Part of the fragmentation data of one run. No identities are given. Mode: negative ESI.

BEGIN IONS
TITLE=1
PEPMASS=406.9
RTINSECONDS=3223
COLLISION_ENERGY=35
310.9 100
388.9 57
360.2 33
389.6 25
293.1 23
361.1 15
342.6 8
378.9 6
369.9 6
362.0 6
371.2 5
343.5 5
339.1 4
355.4 4
345.3 4
313.1 4
318.9 3
213.2 3
END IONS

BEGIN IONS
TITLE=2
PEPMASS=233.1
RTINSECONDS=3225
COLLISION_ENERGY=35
215.1 100
217.2 3
END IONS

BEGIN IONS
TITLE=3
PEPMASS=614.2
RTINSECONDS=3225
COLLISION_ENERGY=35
595.6 100
567.8 77
596.9 55
411.4 45
384.4 37
605.8 26
502.1 22
599.6 22
528.7 19
581.7 18
545.9 17
585.2 12
513.9 8
568.5 8
517.9 7
569.8 5
END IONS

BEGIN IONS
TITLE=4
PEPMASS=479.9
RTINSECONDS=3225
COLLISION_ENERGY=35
433.5 100
443.2 74
461.7 52
441.5 47
384.2 36
417.9 36
406.2 33
383.2 28
434.9 26
435.9 25
451.8 25
322.0 22
415.9 22
332.1 21
442.4 19
439.4 16
338.2 13
418.8 12
END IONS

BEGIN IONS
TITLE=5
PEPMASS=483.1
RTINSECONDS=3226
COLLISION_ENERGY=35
436.4 100
437.2 98
439.6 73
474.4 54
464.7 45
465.3 45
385.9 39
447.3 27
482.8 24
454.6 21
368.9 20
221.2 20
414.8 17
214.9 17
438.3 15
321.5 15
391.3 14
396.6 13
END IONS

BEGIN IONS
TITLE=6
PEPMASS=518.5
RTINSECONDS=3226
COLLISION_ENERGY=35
482.1 100
501.3 76
423.5 75
518.8 68
474.1 59
454.3 50
158.9 41
464.0 39
434.3 38
483.4 34
373.1 34
471.7 24
451.0 23
446.5 20
499.8 17
503.3 17
472.4 13
455.9 12
END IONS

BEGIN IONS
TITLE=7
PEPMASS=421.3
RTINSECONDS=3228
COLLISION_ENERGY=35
375.3 100
357.3 87
403.1 38
339.2 32
385.4 22
353.2 21
376.0 19
358.3 17
399.4 16
341.0 15
366.1 13
384.1 8
281.2 7
355.0 6
290.8 6
221.1 6
317.1 5
359.2 4
END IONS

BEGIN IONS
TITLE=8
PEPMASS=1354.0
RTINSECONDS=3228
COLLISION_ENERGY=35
1316.4 100
1331.9 67
END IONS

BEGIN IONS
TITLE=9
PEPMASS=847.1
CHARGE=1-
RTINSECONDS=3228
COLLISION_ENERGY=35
443.2 100
713.2 56
660.9 53
758.2 46
831.9 45
804.7 45
782.7 44
827.1 39
810.2 38
761.8 36
762.7 19
764.9 19
829.5 16
833.8 11
END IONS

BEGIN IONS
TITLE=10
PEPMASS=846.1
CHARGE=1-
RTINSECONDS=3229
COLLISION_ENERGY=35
800.2 100
829.0 48
817.6 40
807.6 13
757.4 11
845.9 6
END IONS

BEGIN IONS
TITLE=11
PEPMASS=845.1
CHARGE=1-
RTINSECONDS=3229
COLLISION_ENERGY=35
821.9 100
826.7 61
813.4 56
780.3 44
800.6 34
677.2 19
829.4 18
END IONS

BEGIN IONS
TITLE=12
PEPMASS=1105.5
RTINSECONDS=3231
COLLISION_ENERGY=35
1051.1 100
1058.5 66
1036.1 65
1044.2 55
1085.8 50
894.1 46
957.7 41
1035.5 35
END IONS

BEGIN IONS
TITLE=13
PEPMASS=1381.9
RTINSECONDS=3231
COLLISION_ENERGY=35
1099.5 100
1244.4 8
END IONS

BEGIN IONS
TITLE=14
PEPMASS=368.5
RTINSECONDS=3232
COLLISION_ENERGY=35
350.2 100
322.0 70
272.0 66
351.0 61
349.5 42
332.3 40
359.1 33
219.9 32
324.3 24
325.2 20
275.2 19
252.8 15
300.9 11
220.9 10
333.1 10
283.3 10
225.4 8
304.3 8
END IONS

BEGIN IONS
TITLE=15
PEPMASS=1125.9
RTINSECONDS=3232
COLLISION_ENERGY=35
1109.6 100
1110.5 57
1003.8 55
1108.2 53
1077.7 35
958.7 28
1095.1 10
END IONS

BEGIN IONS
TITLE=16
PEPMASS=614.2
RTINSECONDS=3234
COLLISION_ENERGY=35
596.9 100
515.4 36
568.0 35
596.0 34
560.4 33
551.9 19
577.8 19
579.5 17
571.4 17
475.2 14
595.1 13
322.0 12
545.6 12
316.0 12
516.1 11
554.4 10
500.0 10
523.4 9
END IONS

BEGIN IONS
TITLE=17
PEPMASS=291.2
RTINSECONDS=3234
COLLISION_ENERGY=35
273.2 100
213.1 11
255.0 8
229.2 7
245.1 6
126.9 4
273.9 3
193.0 3
141.0 3
254.0 2
249.3 2
END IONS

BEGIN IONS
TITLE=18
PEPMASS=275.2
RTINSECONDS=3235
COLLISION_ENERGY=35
257.2 100
231.0 5
241.4 2
END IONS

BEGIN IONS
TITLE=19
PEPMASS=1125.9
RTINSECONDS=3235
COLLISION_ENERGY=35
1108.1 100
1107.0 34
1079.6 21
1045.8 17
END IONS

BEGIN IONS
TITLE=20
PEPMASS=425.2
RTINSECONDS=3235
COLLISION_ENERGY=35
389.3 100
379.0 80
407.1 55
356.8 40
381.2 40
398.3 39
311.1 33
405.2 25
329.1 23
415.9 20
336.1 18
318.0 13
424.9 13
380.0 13
341.2 12
345.6 12
295.1 9
259.3 7
END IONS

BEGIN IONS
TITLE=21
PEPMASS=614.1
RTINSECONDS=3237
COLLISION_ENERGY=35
517.9 100
567.9 100
606.0 74
595.1 61
596.1 48
570.2 18
575.7 16
613.9 15
552.8 14
357.6 10
543.6 10
524.1 6
END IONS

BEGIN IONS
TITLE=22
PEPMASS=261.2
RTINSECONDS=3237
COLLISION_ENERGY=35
243.2 100
245.3 2
217.1 2
END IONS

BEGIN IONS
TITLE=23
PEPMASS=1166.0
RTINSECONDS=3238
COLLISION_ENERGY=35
1143.3 100
1104.4 50
1156.7 42
1006.1 41
1119.7 30
END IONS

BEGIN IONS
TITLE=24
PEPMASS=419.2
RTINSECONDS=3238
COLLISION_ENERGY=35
373.2 100
401.1 37
355.2 25
384.1 24
335.3 9
261.2 7
305.2 7
298.9 6
337.4 6
375.4 6
276.9 6
360.6 5
331.0 4
269.4 4
315.1 4
345.6 4
265.2 4
357.2 3
END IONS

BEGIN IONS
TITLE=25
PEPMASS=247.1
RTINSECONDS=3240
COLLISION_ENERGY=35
229.2 100
231.1 3
END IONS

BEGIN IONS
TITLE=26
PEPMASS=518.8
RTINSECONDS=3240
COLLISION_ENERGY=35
482.2 100
456.1 88
473.3 56
483.5 52
500.1 45
472.5 44
423.4 32
389.3 19
427.3 19
285.0 18
500.9 16
455.3 15
374.8 13
446.9 12
430.8 12
456.8 12
297.3 12
482.8 12
END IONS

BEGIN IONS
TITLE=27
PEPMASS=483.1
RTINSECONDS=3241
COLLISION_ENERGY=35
436.7 100
414.9 78
464.2 66
421.6 64
439.0 63
447.2 61
325.1 45
450.7 43
403.3 39
446.4 32
393.1 29
465.2 26
418.3 25
467.1 22
483.0 21
473.3 19
462.7 19
363.4 17
END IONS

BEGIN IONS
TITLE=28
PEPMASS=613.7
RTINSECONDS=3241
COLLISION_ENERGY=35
595.7 100
597.3 65
605.0 47
568.0 39
481.2 33
528.0 30
283.1 29
526.1 28
581.1 26
528.9 25
530.1 22
507.5 19
329.4 16
338.1 15
585.9 13
334.1 12
394.4 8
572.5 8
END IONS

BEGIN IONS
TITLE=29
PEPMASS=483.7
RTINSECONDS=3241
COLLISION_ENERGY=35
439.8 100
437.0 84
465.1 49
430.6 34
460.9 33
455.3 32
464.3 28
407.0 27
436.1 27
425.4 25
438.0 24
187.1 23
337.0 22
249.7 18
377.1 16
448.1 15
445.4 15
399.0 13
END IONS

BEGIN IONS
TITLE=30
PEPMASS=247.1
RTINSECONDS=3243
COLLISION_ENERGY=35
229.2 100
231.1 4
END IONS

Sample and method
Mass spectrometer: LTQ-FT (Thermo Fisher Scientific)
Sample: blank or medium control
Study: LC-MS analysis of parsley
